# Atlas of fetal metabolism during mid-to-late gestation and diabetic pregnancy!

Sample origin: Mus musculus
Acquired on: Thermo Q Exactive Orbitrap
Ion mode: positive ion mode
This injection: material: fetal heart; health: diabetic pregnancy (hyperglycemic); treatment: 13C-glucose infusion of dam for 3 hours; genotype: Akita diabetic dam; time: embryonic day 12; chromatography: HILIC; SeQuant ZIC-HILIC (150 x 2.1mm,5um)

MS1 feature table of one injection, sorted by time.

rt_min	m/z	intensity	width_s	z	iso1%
7.70	519.178	1.7e5	19	-	-
7.70	146.165	1.0e5	66	-	-
7.70	309.128	9.8e4	31	-	-
7.70	531.135	9.8e4	18	-	-
7.70	315.142	8.8e4	18	-	-
7.70	615.173	6.4e4	13	-	-
7.70	250.050	5.4e4	22	-	-
7.70	346.046	4.4e4	16	-	-
7.70	617.176	4.3e4	22	-	-
7.70	161.128	3.6e4	16	-	-
7.70	380.191	2.8e4	22	-	-
7.75	265.023	2.0e5	22	-	-
7.75	293.092	1.5e5	16	-	-
7.75	301.142	1.2e5	18	-	-
7.75	148.039	9.1e4	16	-	-
7.75	657.273	7.2e4	16	-	-
7.75	291.084	5.4e4	18	-	-
7.75	316.161	5.0e4	16	-	-
7.75	282.049	4.3e4	13	-	-
7.75	87.044	3.9e4	18	-	-
7.80	190.071	2.3e5	22	-	-
7.80	294.094	1.5e5	31	-	-
7.80	513.138	1.4e5	28	1	38
7.80	361.182	1.2e5	19	-	-
7.80	148.013	8.3e4	25	-	-
7.80	184.028	7.3e4	25	-	-
7.80	238.044	6.7e4	34	-	-
7.80	233.076	6.7e4	13	-	-
7.80	273.074	5.6e4	22	-	-
7.80	198.052	5.1e4	22	-	-
7.80	352.100	4.7e4	25	-	-
7.80	146.117	3.9e4	15	-	-
7.85	184.051	2.3e5	22	-	-
7.85	629.251	2.1e5	18	1	27
7.85	98.984	1.7e5	12	-	-
7.85	471.140	1.2e5	18	1	40
7.85	148.012	1.2e5	25	-	-
7.85	331.068	1.0e5	22	-	-
7.85	86.060	7.6e4	28	-	-
7.85	799.239	6.8e4	22	-	-
7.85	263.054	6.6e4	35	-	-
7.85	493.121	6.2e4	18	-	-
7.85	435.127	5.6e4	19	-	-
7.85	170.041	4.8e4	34	-	-
7.85	448.088	4.7e4	12	-	-
7.90	184.094	2.7e5	22	-	-
7.90	184.110	2.5e5	22	-	-
7.90	367.065	1.6e5	19	-	-
7.90	367.217	1.2e5	22	-	-
7.90	175.071	1.0e5	31	-	-
7.90	86.096	8.8e4	25	-	-
7.90	421.110	8.2e4	22	-	-
7.90	80.973	7.3e4	12	-	-
7.90	422.204	4.0e4	31	-	-
7.90	131.034	3.6e4	15	-	-
7.90	150.061	3.3e4	28	-	-
7.95	124.999	2.6e5	22	-	-
7.95	102.055	2.6e5	28	-	-
7.95	550.204	2.1e5	12	-	-
7.95	148.040	2.1e5	12	-	-
7.95	578.225	1.4e5	12	-	-
7.95	148.065	1.2e5	31	-	-
7.95	148.108	1.2e5	22	-	-
7.95	339.107	9.8e4	15	-	-
7.95	148.035	7.1e4	28	-	-
7.95	377.150	5.6e4	28	-	-
7.95	331.125	5.5e4	22	-	-
7.95	148.084	5.5e4	28	-	-
7.95	71.073	5.4e4	28	-	-
7.95	91.784	5.3e4	22	-	-
7.95	501.113	5.1e4	13	-	-
7.95	264.047	5.0e4	41	-	-
7.95	195.087	4.9e4	639	-	-
7.95	104.106	4.5e4	22	-	-
7.95	97.992	4.3e4	37	-	-
7.95	166.107	3.4e4	172	-	-
8.01	136.051	2.5e5	13	-	-
8.01	359.147	2.0e5	34	-	-
8.01	318.047	1.0e5	19	-	-
8.01	203.114	6.4e4	19	-	-
8.01	378.122	6.0e4	19	-	-
8.01	423.182	5.2e4	92	-	-
8.01	195.122	4.7e4	82	-	-
8.01	77.043	4.4e4	19	-	-
8.01	237.196	3.9e4	166	-	-
8.01	248.169	3.1e4	82	-	-
8.06	297.588	2.1e5	19	-	-
8.06	222.029	2.0e5	31	-	-
8.06	582.209	1.2e5	16	1	31
8.06	325.119	8.7e4	19	-	-
8.06	417.142	7.3e4	28	-	-
8.06	88.040	7.2e4	19	-	-
8.06	361.154	4.9e4	41	-	-
8.06	160.097	3.4e4	332	-	-
8.06	285.119	3.3e4	16	-	-
8.11	351.109	2.1e5	16	-	-
8.11	428.178	1.8e5	19	1	23
8.11	381.102	1.4e5	16	-	-
8.11	359.168	1.3e5	16	-	-
8.11	336.139	1.1e5	19	-	-
8.11	384.114	8.7e4	19	-	-
8.11	373.090	5.7e4	13	-	-
8.11	246.156	4.6e4	16	-	-
8.11	263.049	4.4e4	35	-	-
8.11	83.061	3.7e4	47	-	-
8.11	387.190	3.4e4	19	-	-
8.11	117.066	3.4e4	44	-	-
8.17	158.044	2.4e5	19	-	-
8.17	116.034	1.2e5	22	-	-
8.17	246.079	1.1e5	38	-	-
8.17	339.092	1.1e5	19	-	-
8.17	198.084	9.1e4	10	-	-
8.17	190.026	7.1e4	16	-	-
8.17	167.154	7.0e4	22	-	-
8.17	144.065	6.8e4	38	-	-
8.17	238.092	5.8e4	29	-	-
8.17	456.200	5.8e4	22	-	-
8.17	218.149	5.2e4	13	-	-
8.17	298.096	4.9e4	22	-	-
8.17	271.103	4.5e4	16	-	-
8.17	154.044	4.3e4	653	-	-
8.17	610.230	4.1e4	16	-	-
8.17	258.127	3.4e4	16	-	-
8.17	379.131	2.6e4	13	-	-
8.17	89.043	2.4e4	16	-	-
8.17	117.038	2.1e4	16	-	-
8.22	198.037	1.2e5	16	-	-
8.22	378.069	8.0e4	19	-	-
8.22	102.128	6.3e4	19	-	-
8.22	250.092	6.1e4	19	-	-
8.22	134.027	5.0e4	19	-	-
8.22	134.061	4.2e4	16	-	-
8.22	134.039	3.2e4	16	-	-
8.22	288.036	2.8e4	13	-	-
8.22	113.071	1.8e4	16	-	-
8.22	165.113	1.7e4	141	-	-
8.27	511.095	1.4e5	19	-	-
8.27	245.060	1.0e5	22	-	-
8.27	156.054	6.9e4	61	-	-
8.27	156.026	5.4e4	45	-	-
8.27	178.008	4.6e4	16	-	-
8.27	302.063	4.5e4	22	-	-
8.27	112.051	3.2e4	23	-	-
8.27	349.117	2.7e4	35	-	-
8.27	189.113	2.2e4	51	-	-
8.27	381.078	1.8e4	23	-	-
8.32	195.003	1.3e5	16	-	-
8.32	212.131	1.2e5	16	-	-
8.32	306.075	1.1e5	26	-	-
8.32	560.078	1.1e5	16	1	17
8.32	282.118	9.1e4	22	-	-
8.32	306.058	5.9e4	16	-	-
8.32	176.031	5.7e4	16	-	-
8.32	156.083	5.1e4	64	-	-
8.32	356.086	4.6e4	22	-	-
8.32	255.008	3.7e4	13	-	-
8.32	476.160	3.5e4	19	1	45
8.32	406.126	3.1e4	19	-	-
8.32	134.081	3.0e4	29	-	-
8.32	345.132	2.5e4	19	-	-
8.32	148.004	2.2e4	16	-	-
8.32	193.094	1.9e4	13	-	-
8.32	328.056	1.9e4	13	-	-
8.32	111.075	1.7e4	55	-	-
8.38	360.149	1.6e5	60	-	-
8.38	283.282	1.6e5	35	-	-
8.38	431.072	1.4e5	19	1	13
8.38	365.104	1.2e5	29	1	17
8.38	260.087	7.1e4	26	-	-
8.38	299.305	6.2e4	26	-	-
8.38	310.112	6.0e4	19	-	-
8.38	156.100	5.4e4	19	-	-
8.38	190.047	5.1e4	19	-	-
8.38	297.289	4.7e4	22	-	-
8.38	256.263	4.6e4	35	-	-
8.38	288.064	3.5e4	22	-	-
8.38	212.070	2.9e4	42	-	-
8.38	417.090	2.2e4	13	-	-
8.38	563.549	1.9e4	16	-	-
8.38	263.236	1.8e4	16	-	-
8.38	224.128	1.6e4	128	-	-
8.38	164.055	1.2e4	13	-	-
8.43	184.043	1.4e5	23	-	-
8.43	205.082	1.3e5	19	-	-
8.43	172.071	1.1e5	22	-	-
8.43	184.141	6.9e4	23	-	-
8.43	519.178	4.5e4	45	-	-
8.43	442.184	4.1e4	19	-	-
8.43	504.323	3.3e4	48	-	-
8.43	347.024	2.4e4	16	-	-
8.43	210.061	2.4e4	22	-	-
8.43	384.055	2.4e4	13	-	-
8.43	445.112	2.2e4	13	-	-
8.43	791.152	1.8e4	13	-	-
8.43	338.341	1.7e4	141	-	-
8.43	182.044	1.5e4	16	-	-
8.43	220.182	1.0e4	26	-	-
8.49	423.078	2.1e5	16	-	-
8.49	234.024	2.0e5	19	-	-
8.49	630.070	1.6e5	23	1	24
8.49	325.042	1.6e5	19	1	13
8.49	819.123	1.3e5	16	1	31
8.49	395.108	1.2e5	22	-	-
8.49	216.014	6.7e4	19	-	-
8.49	445.060	6.0e4	13	-	-
8.49	260.052	5.5e4	19	-	-
8.49	342.069	3.7e4	19	-	-
8.49	652.051	3.4e4	19	-	-
8.49	343.122	3.2e4	23	-	-
8.49	235.117	1.9e4	128	-	-
8.49	192.050	1.4e4	19	-	-
8.49	195.042	1.3e4	13	-	-
8.49	195.016	1.2e4	13	-	-
8.54	423.130	2.7e5	16	1	13
8.54	204.086	2.2e5	19	1	9
8.54	191.066	1.3e5	19	-	-
8.54	162.112	1.2e5	19	-	-
8.54	615.153	1.1e5	23	1	20
8.54	192.032	1.0e5	23	-	-
8.54	192.159	8.8e4	29	-	-
8.54	204.123	6.7e4	16	-	-
8.54	614.107	6.3e4	23	-	-
8.54	841.104	4.3e4	16	-	-
8.54	213.040	4.0e4	16	-	-
8.54	628.124	3.9e4	16	-	-
8.54	290.020	3.6e4	16	-	-
8.54	422.035	3.6e4	19	-	-
8.54	228.123	3.3e4	274	-	-
8.54	196.080	3.0e4	145	-	-
8.54	631.134	2.6e4	16	-	-
8.54	138.055	2.6e4	19	-	-
8.54	180.087	2.6e4	75	-	-
8.54	137.081	2.5e4	51	-	-
8.54	401.247	2.4e4	138	-	-
8.54	134.117	2.4e4	35	-	-
8.54	380.191	2.2e4	141	-	-
8.54	613.104	2.2e4	13	-	-
8.54	405.008	1.9e4	13	-	-
8.54	422.223	1.9e4	19	-	-
8.54	347.166	1.8e4	16	-	-
8.54	234.108	1.8e4	16	-	-
8.54	233.026	1.7e4	22	-	-
8.54	654.330	1.5e4	23	-	-
8.54	166.086	1.4e4	115	-	-
8.54	394.188	1.2e4	122	-	-
8.59	212.084	1.6e5	135	-	-
8.59	212.105	1.1e5	135	-	-
8.59	256.165	1.1e5	624	-	-
8.59	212.058	1.1e5	29	1	15
8.59	215.094	7.2e4	144	-	-
8.59	313.175	4.5e4	588	-	-
8.59	171.005	4.2e4	19	-	-
8.59	132.065	3.4e4	110	-	-
8.59	272.087	3.3e4	22	-	-
8.59	263.007	3.2e4	16	-	-
8.59	280.034	3.2e4	16	-	-
8.59	188.032	2.8e4	19	-	-
8.59	262.068	2.7e4	16	-	-
8.59	450.017	2.4e4	22	-	-
8.59	190.071	1.9e4	35	-	-
8.59	174.039	1.3e4	19	-	-
8.59	212.342	1.1e4	68	-	-
8.59	422.183	1.0e4	22	-	-
8.65	353.061	2.7e5	19	-	-
8.65	212.127	1.9e5	38	1	7
8.65	749.106	1.2e5	16	1	37
8.65	235.092	9.4e4	22	-	-
8.65	262.103	7.0e4	26	1	23
8.65	382.133	5.4e4	22	-	-
8.65	383.216	5.3e4	329	-	-
8.65	771.088	5.0e4	13	-	-
8.65	158.081	4.9e4	162	-	-
8.65	375.043	4.9e4	13	-	-
8.65	156.070	4.7e4	38	-	-
8.65	212.111	3.3e4	84	-	-
8.65	241.048	3.1e4	22	-	-
8.65	561.196	2.3e4	19	-	-
8.65	169.024	2.0e4	22	-	-
8.65	611.231	2.0e4	19	-	-
8.65	292.113	2.0e4	13	-	-
8.65	157.097	2.0e4	245	-	-
8.65	118.100	9.9e3	138	-	-
8.70	569.054	6.4e4	19	-	-
8.70	156.097	6.3e4	29	-	-
8.70	890.125	6.2e4	16	-	-
8.70	494.080	5.7e4	13	-	-
8.70	142.020	3.7e4	9	-	-
8.70	912.107	3.0e4	13	-	-
8.70	188.175	2.3e4	121	-	-
8.70	516.062	1.9e4	13	-	-
8.70	275.170	1.7e4	19	-	-
8.70	591.036	1.5e4	16	-	-
8.70	317.153	1.5e4	128	-	-
8.70	81.045	1.2e4	149	-	-
8.75	325.092	1.5e5	22	1	7
8.75	212.013	7.9e4	35	-	-
8.75	142.044	6.3e4	22	-	-
8.75	142.007	5.4e4	22	-	-
8.75	122.081	5.3e4	234	-	-
8.75	141.981	4.7e4	16	-	-
8.75	156.024	4.3e4	38	-	-
8.75	156.070	4.3e4	19	-	-
8.75	212.053	3.9e4	35	-	-
8.75	142.031	3.6e4	22	-	-
8.75	422.125	3.3e4	29	-	-
8.75	262.150	3.2e4	32	-	-
8.75	710.073	2.5e4	16	-	-
8.75	159.087	2.5e4	16	-	-
8.75	143.023	2.2e4	19	-	-
8.75	312.131	1.8e4	25	-	-
8.75	541.163	1.8e4	19	-	-
8.75	142.034	1.7e4	16	-	-
8.75	114.055	1.3e4	188	-	-
8.75	158.165	1.3e4	99	-	-
8.75	347.073	1.2e4	25	-	-
8.75	129.066	9.7e3	98	-	-
8.80	565.082	2.0e5	19	-	-
8.80	446.046	1.8e5	19	-	-
8.80	587.066	7.8e4	16	-	-
8.80	268.102	7.7e4	22	-	-
8.80	706.101	7.4e4	13	-	-
8.80	220.003	4.6e4	32	-	-
8.80	221.076	4.3e4	22	-	-
8.80	466.020	3.5e4	19	-	-
8.80	319.160	3.3e4	19	-	-
8.80	728.083	3.1e4	13	-	-
8.80	116.107	3.1e4	55	-	-
8.80	289.161	2.9e4	19	-	-
8.80	261.155	2.6e4	19	-	-
8.80	231.026	2.4e4	25	-	-
8.80	635.151	1.9e4	13	-	-
8.80	245.089	1.8e4	29	-	-
8.80	76.076	1.6e4	35	-	-
8.80	607.038	1.4e4	16	-	-
8.80	333.168	9.3e3	29	-	-
8.80	187.107	9.2e3	52	-	-
8.86	276.155	2.2e5	22	1	12
8.86	232.140	1.3e5	19	-	-
8.86	205.035	9.5e4	32	-	-
8.86	349.053	8.7e4	19	-	-
8.86	327.008	7.8e4	25	-	-
8.86	156.099	4.9e4	29	-	-
8.86	494.132	4.8e4	22	-	-
8.86	468.028	4.7e4	16	-	-
8.86	343.011	4.0e4	22	-	-
8.86	204.134	4.0e4	22	-	-
8.86	142.009	4.0e4	22	-	-
8.86	316.161	3.4e4	144	-	-
8.86	262.026	3.3e4	22	-	-
8.86	179.982	3.1e4	32	-	-
8.86	462.009	3.0e4	16	-	-
8.86	183.149	2.7e4	32	-	-
8.86	490.072	2.7e4	16	-	-
8.86	290.145	2.3e4	19	-	-
8.86	246.048	2.3e4	25	-	-
8.86	220.999	2.1e4	22	-	-
8.86	290.084	2.0e4	13	-	-
8.86	449.109	1.9e4	25	-	-
8.86	609.047	1.9e4	13	-	-
8.86	205.022	1.8e4	22	-	-
8.86	120.966	1.7e4	29	-	-
8.86	362.018	1.6e4	16	-	-
8.86	156.050	1.5e4	42	-	-
8.86	260.992	1.5e4	16	-	-
8.86	321.001	1.1e4	16	-	-
8.86	320.991	1.1e4	13	-	-
8.91	146.165	1.6e5	22	-	-
8.91	250.050	1.6e5	35	-	-
8.91	185.990	8.6e4	29	-	-
8.91	375.095	5.1e4	29	-	-
8.91	217.154	3.7e4	23	-	-
8.91	248.052	3.1e4	26	-	-
8.91	156.128	3.1e4	32	-	-
8.91	142.071	3.0e4	16	-	-
8.91	516.114	2.9e4	19	-	-
8.91	372.045	2.9e4	19	-	-
8.91	262.139	2.8e4	16	-	-
8.91	293.083	2.6e4	19	-	-
8.91	136.097	2.2e4	26	-	-
8.91	364.993	2.2e4	16	-	-
8.91	173.165	2.2e4	29	-	-
8.91	445.164	2.1e4	16	-	-
8.91	156.102	2.0e4	39	-	-
8.91	248.087	1.7e4	19	-	-
8.91	233.149	1.7e4	13	-	-
8.91	171.088	1.7e4	52	-	-
8.91	234.144	1.7e4	19	-	-
8.91	207.972	1.7e4	16	-	-
8.91	338.076	1.6e4	20	-	-
8.91	137.046	1.6e4	19	-	-
8.91	252.048	1.4e4	39	-	-
8.91	147.113	8.9e3	26	-	-
8.96	184.024	9.8e4	23	-	-
8.96	335.073	8.4e4	20	-	-
8.96	161.128	7.4e4	22	-	-
8.96	212.177	5.8e4	48	-	-
8.96	304.161	3.9e4	26	-	-
8.96	212.010	3.7e4	19	-	-
8.96	88.113	3.1e4	29	-	-
8.96	465.077	2.4e4	13	-	-
